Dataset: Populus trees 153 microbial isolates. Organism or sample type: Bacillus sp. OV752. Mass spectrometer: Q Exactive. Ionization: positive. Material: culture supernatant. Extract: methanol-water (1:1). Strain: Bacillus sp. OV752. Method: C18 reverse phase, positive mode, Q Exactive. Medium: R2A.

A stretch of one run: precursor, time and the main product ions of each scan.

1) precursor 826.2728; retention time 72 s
STRONG (over 25%): 157.0762, 185.0710 | MEDIUM (5 to 25%): 186.0745, 300.0982, 353.1069, 401.1422, 402.1246, 420.1361, 438.1464, 790.2483

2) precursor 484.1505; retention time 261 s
STRONG (over 25%): 394.1551, 412.1659 | MEDIUM (5 to 25%): 144.0656, 239.0479, 378.1599, 384.1709, 395.1583, 396.1710, 413.1693, 422.1510

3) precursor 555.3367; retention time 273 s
STRONG (over 25%): 297.1061, 437.2264, 555.3372 | MEDIUM (5 to 25%): 281.2202, 323.2307, 365.2418, 395.2161, 438.2296 | WEAK (up to 5%): 298.1096, 436.2142

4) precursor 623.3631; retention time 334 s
STRONG (over 25%): 367.1480, 435.2107, 623.3629 | MEDIUM (5 to 25%): 211.1423, 279.2046, 295.1633, 363.2261, 368.1517, 393.1998, 436.2138

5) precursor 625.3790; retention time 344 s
STRONG (over 25%): 367.1480, 437.2261, 625.3798 | MEDIUM (5 to 25%): 211.1418, 281.2201, 295.1630, 365.2415, 368.1515, 438.2292, 469.3325

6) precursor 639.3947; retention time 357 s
STRONG (over 25%): 409.1950 | MEDIUM (5 to 25%): 253.1889, 337.2102, 395.1797, 410.1984, 423.2108, 484.2708, 622.2657, 639.3958 | WEAK (up to 5%): 295.1997

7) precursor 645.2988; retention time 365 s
STRONG (over 25%): 599.2926, 600.2952 | MEDIUM (5 to 25%): 581.2821, 598.2789, 609.2778, 627.2868, 645.2969

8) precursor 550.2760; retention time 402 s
STRONG (over 25%): 226.0688, 452.2986 | MEDIUM (5 to 25%): 453.3021 | WEAK (up to 5%): 227.0721

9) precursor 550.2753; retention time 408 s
STRONG (over 25%): 226.0688, 452.2986 | MEDIUM (5 to 25%): 453.3018 | WEAK (up to 5%): 113.0597, 123.0805, 227.0722

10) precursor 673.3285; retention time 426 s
STRONG (over 25%): 627.3240, 628.3266 | MEDIUM (5 to 25%): 609.3133, 626.3115, 637.3085, 655.3170, 673.3278 | WEAK (up to 5%): 257.2226, 514.3326

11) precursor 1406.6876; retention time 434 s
STRONG (over 25%): 538.3174, 622.3389, 676.3134, 678.3287, 694.3239, 695.3271, 696.3392 | MEDIUM (5 to 25%): 540.3332, 624.3544, 648.3183

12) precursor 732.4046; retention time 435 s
STRONG (over 25%): 641.3395, 642.3423 | MEDIUM (5 to 25%): 623.3311, 640.3267, 669.3339, 687.3441 | WEAK (up to 5%): 580.3288, 651.3198, 688.3462

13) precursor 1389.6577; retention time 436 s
STRONG (over 25%): 538.3176, 540.3335, 622.3392, 648.3184, 676.3135, 677.3168, 678.3289, 694.3242, 695.3271, 696.3391

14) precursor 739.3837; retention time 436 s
STRONG (over 25%): 538.3172, 580.3286, 622.3389, 648.3181, 676.3132, 694.3239 | MEDIUM (5 to 25%): 539.3200, 632.3231, 677.3162, 695.3267

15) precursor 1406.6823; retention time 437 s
STRONG (over 25%): 538.3180, 622.3391, 676.3127, 678.3292, 694.3237, 695.3260, 696.3394 | MEDIUM (5 to 25%): 624.3547, 648.3173, 677.3170

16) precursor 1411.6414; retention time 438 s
STRONG (over 25%): 716.3063, 717.3095, 718.3212 | MEDIUM (5 to 25%): 654.3056, 655.3121, 656.3209, 719.3264 | WEAK (up to 5%): 401.1495, 696.3374, 697.3398

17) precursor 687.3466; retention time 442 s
STRONG (over 25%): 641.3397, 642.3424 | MEDIUM (5 to 25%): 623.3281, 640.3286, 651.3240, 687.3441 | WEAK (up to 5%): 669.3322

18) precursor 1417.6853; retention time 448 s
STRONG (over 25%): 552.3334, 554.3488, 636.3552, 662.3339, 690.3292, 691.3327, 692.3445, 708.3397, 709.3428, 710.3545

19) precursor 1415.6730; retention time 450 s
STRONG (over 25%): 552.3336, 636.3551, 662.3343, 690.3294, 708.3399 | MEDIUM (5 to 25%): 594.3445, 646.3394, 672.3186, 691.3323, 709.3430

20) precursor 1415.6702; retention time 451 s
STRONG (over 25%): 552.3336, 636.3550, 662.3338, 690.3292, 708.3397 | MEDIUM (5 to 25%): 594.3440, 646.3392, 672.3188, 691.3329, 709.3414

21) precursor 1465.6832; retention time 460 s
STRONG (over 25%): 744.3376 | MEDIUM (5 to 25%): 682.3375, 724.3693, 745.3408 | WEAK (up to 5%): 416.1371, 706.3601, 722.3552, 725.3743, 742.3426, 746.3516

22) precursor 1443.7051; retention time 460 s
STRONG (over 25%): 566.3492, 650.3705, 676.3499, 704.3450, 722.3554 | MEDIUM (5 to 25%): 394.1552, 608.3599, 660.3550, 705.3479, 723.3583

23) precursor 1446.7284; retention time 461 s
STRONG (over 25%): 566.3492, 567.3524, 568.3641, 704.3452, 705.3477, 706.3591, 722.3557, 723.3585, 724.3690, 725.3726

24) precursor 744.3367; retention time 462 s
STRONG (over 25%): 401.1501, 416.1372, 682.3370, 744.3375 | MEDIUM (5 to 25%): 289.1889, 417.1444, 434.1479, 608.3599, 665.3339, 683.3409

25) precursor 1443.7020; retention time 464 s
STRONG (over 25%): 566.3491, 650.3710, 676.3496, 704.3452, 722.3557 | MEDIUM (5 to 25%): 394.1551, 608.3615, 660.3564, 705.3478, 723.3598
